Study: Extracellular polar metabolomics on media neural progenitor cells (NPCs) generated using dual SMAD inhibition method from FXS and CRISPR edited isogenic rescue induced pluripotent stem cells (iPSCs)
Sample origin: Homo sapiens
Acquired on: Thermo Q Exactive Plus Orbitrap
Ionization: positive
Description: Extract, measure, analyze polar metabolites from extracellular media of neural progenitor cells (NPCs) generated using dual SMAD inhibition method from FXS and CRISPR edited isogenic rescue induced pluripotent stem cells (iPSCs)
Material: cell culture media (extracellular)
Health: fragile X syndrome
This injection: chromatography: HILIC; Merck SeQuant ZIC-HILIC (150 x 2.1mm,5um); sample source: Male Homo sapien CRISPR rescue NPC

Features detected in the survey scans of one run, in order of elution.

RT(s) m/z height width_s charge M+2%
486 154.086 1.3e5 36 - -
486 238.176 1.2e5 13 - -
487 225.087 3.9e5 8 - -
487 189.087 3.1e5 11 - -
487 268.186 2.7e5 58 - -
487 265.139 2.1e5 6 - -
487 222.123 1.9e5 31 - -
489 85.042 3.4e5 7 - -
489 185.092 2.8e5 36 - -
489 147.046 1.7e5 13 - -
489 213.142 1.6e5 50 - -
489 315.127 1.5e5 20 - -
489 239.112 1.5e5 14 - -
489 170.056 1.3e5 8 - -
489 130.026 1.1e5 16 - -
490 229.118 4.0e5 23 - -
490 82.066 2.6e5 23 - -
490 164.092 1.7e5 14 - -
490 357.107 1.5e5 6 - -
490 359.090 1.1e5 23 - -
492 477.161 4.7e5 11 - -
492 337.096 3.7e5 20 - -
492 317.103 3.0e5 16 - -
492 358.163 2.6e5 14 - -
492 95.013 2.5e5 11 - -
492 226.118 1.7e5 20 - -
492 119.084 1.7e5 31 - -
492 248.233 1.6e5 47 - -
493 79.042 4.3e5 18 - -
493 253.166 4.0e5 10 - -
493 277.165 3.9e5 10 - -
493 295.176 3.6e5 18 - -
493 254.149 2.9e5 8 - -
493 112.076 2.8e5 16 - -
493 87.064 2.6e5 11 - -
493 83.050 2.5e5 14 - -
493 220.144 2.4e5 17 - -
493 279.181 2.4e5 14 - -
493 313.186 2.4e5 17 - -
493 353.074 2.0e5 13 - -
493 306.181 1.8e5 18 - -
493 402.128 1.5e5 17 - -
493 285.155 1.4e5 13 - -
493 118.123 1.3e5 16 - -
493 247.128 1.1e5 21 - -
493 194.092 9.8e4 74 - -
494 252.134 3.4e5 17 - -
494 126.022 3.1e5 17 - -
494 240.134 2.5e5 13 - -
494 148.060 2.4e5 16 - -
494 293.145 2.2e5 10 - -
494 461.183 2.1e5 16 - -
494 94.065 1.9e5 28 - -
494 120.081 1.9e5 36 - -
494 164.128 9.6e4 102 - -
496 149.077 2.6e5 14 - -
496 527.139 2.5e5 13 - -
496 226.049 2.3e5 23 - -
496 81.034 2.2e5 17 - -
496 340.152 1.7e5 11 - -
496 207.635 1.1e5 10 - -
497 225.053 4.5e5 21 - -
497 85.042 4.1e5 11 - -
497 140.070 3.8e5 18 - -
497 210.072 2.8e5 16 - -
497 118.134 2.2e5 26 - -
497 206.128 2.0e5 23 - -
497 385.174 2.0e5 18 - -
497 73.085 1.7e5 37 - -
497 321.155 1.5e5 16 - -
497 168.065 1.4e5 75 - -
499 264.191 3.6e5 53 - -
499 116.034 3.4e5 13 - -
499 146.092 3.2e5 13 - -
499 191.186 3.0e5 66 - -
499 316.189 1.9e5 10 - -
499 118.082 1.4e5 14 - -
499 214.099 1.4e5 14 - -
500 250.176 1.7e5 33 - -
500 215.102 1.6e5 21 - -
500 91.029 1.3e5 171 - -
502 201.123 2.6e5 27 - -
502 323.171 2.5e5 14 - -
502 112.112 2.2e5 78 - -
502 225.144 2.1e5 27 - -
502 219.112 2.0e5 24 - -
502 511.161 1.7e5 11 - -
502 208.108 1.5e5 42 - -
502 238.176 1.3e5 30 - -
502 298.197 1.3e5 7 - -
502 250.118 7.7e4 6 - -
503 179.154 4.6e5 43 - -
503 210.123 4.2e5 21 - -
503 196.144 4.0e5 18 - -
503 192.113 3.9e5 65 - -
503 181.097 3.7e5 53 - -
503 360.149 3.6e5 11 - -
503 257.113 2.9e5 13 - -
503 123.092 2.8e5 47 - -
503 167.081 2.8e5 54 - -
503 533.156 2.4e5 11 - -
503 237.123 2.4e5 28 - -
503 132.149 2.3e5 81 - -
503 145.050 2.3e5 10 - -
503 155.081 2.2e5 105 - -
503 127.039 2.1e5 17 - -
503 156.113 2.0e5 80 - -
503 222.123 2.0e5 31 - -
503 228.134 2.0e5 21 - -
503 168.113 1.9e5 43 - -
503 266.150 1.9e5 13 - -
503 209.092 1.8e5 17 - -
503 163.086 1.8e5 67 - -
503 204.179 1.8e5 63 - -
503 254.113 1.7e5 24 - -
503 234.123 1.6e5 23 - -
503 202.097 1.6e5 19 - -
503 320.160 1.6e5 19 - -
503 241.118 1.4e5 16 - -
503 145.076 1.4e5 14 - -
503 227.102 1.3e5 26 - -
503 97.029 1.3e5 16 - -
503 165.113 1.3e5 105 - -
503 198.079 1.2e5 16 - -
503 196.116 1.2e5 55 - -
503 221.092 1.2e5 42 - -
503 214.155 1.2e5 36 - -
503 302.150 1.1e5 16 - -
503 231.153 1.1e5 16 - -
503 221.128 1.0e5 17 - -
503 161.071 9.7e4 49 - -
503 122.060 8.9e4 55 - -
503 216.113 8.9e4 14 - -
503 339.373 8.6e4 40 - -
504 139.086 4.6e5 57 - -
504 294.202 3.3e5 78 - -
504 155.042 3.0e5 16 - -
504 129.139 2.9e5 81 - -
504 222.076 2.2e5 16 - -
504 175.086 2.1e5 29 - -
504 149.128 1.7e5 145 - -
504 295.113 1.4e5 11 - -
504 322.139 1.3e5 14 - -
504 281.190 1.2e5 27 - -
504 215.139 1.1e5 44 - -
504 231.181 1.1e5 86 - -
504 285.144 8.3e4 10 - -
504 180.149 7.0e4 13 - -
506 195.076 3.1e5 17 - -
506 197.092 2.4e5 19 - -
506 236.091 1.4e5 14 - -
506 136.087 1.2e5 78 - -
506 254.102 1.2e5 16 - -
506 218.081 9.4e4 17 - -
506 217.097 8.5e4 27 - -
506 218.092 8.5e4 23 - -
506 235.107 8.4e4 37 - -
507 252.191 1.4e5 74 - -
507 181.133 9.2e4 34 - -
507 89.071 7.7e4 76 - -
509 238.071 2.3e5 36 - -
509 177.025 2.3e5 13 - -
509 256.081 1.9e5 27 - -
509 183.076 1.7e5 21 - -
509 124.041 1.4e5 17 - -
509 192.138 7.2e4 82 - -
510 219.076 1.8e5 24 - -
510 179.081 1.6e5 26 - -
510 267.097 1.5e5 11 - -
510 120.044 1.3e5 10 - -
510 118.082 1.2e5 16 - -
510 176.070 8.2e4 30 - -
512 193.154 1.6e5 108 - -
512 87.044 1.0e5 11 - -
513 142.134 2.6e5 83 - -
513 146.129 1.6e5 95 - -
513 230.140 1.1e5 105 - -
513 148.087 9.9e4 40 - -
513 204.123 9.7e4 55 - -
513 188.092 6.8e4 13 - -
513 170.096 6.5e4 13 - -
514 91.055 2.1e5 49 - -
514 191.081 1.5e5 65 - -
514 121.076 1.4e5 89 - -
514 190.097 1.3e5 54 - -
514 204.113 1.3e5 26 - -
514 184.144 1.0e5 70 - -
514 169.133 8.2e4 95 - -
514 115.106 6.9e4 17 - -
514 196.108 6.0e4 16 - -
514 344.227 5.7e4 9 - -
516 174.160 8.1e4 91 - -
516 343.200 8.0e4 53 - -
516 176.139 5.8e4 75 - -
517 76.040 4.4e5 11 - -
517 150.014 3.9e5 16 - -
517 190.071 2.9e5 16 - -
517 183.080 1.7e5 40 - -
517 233.061 1.6e5 10 - -
517 290.066 1.3e5 11 - -
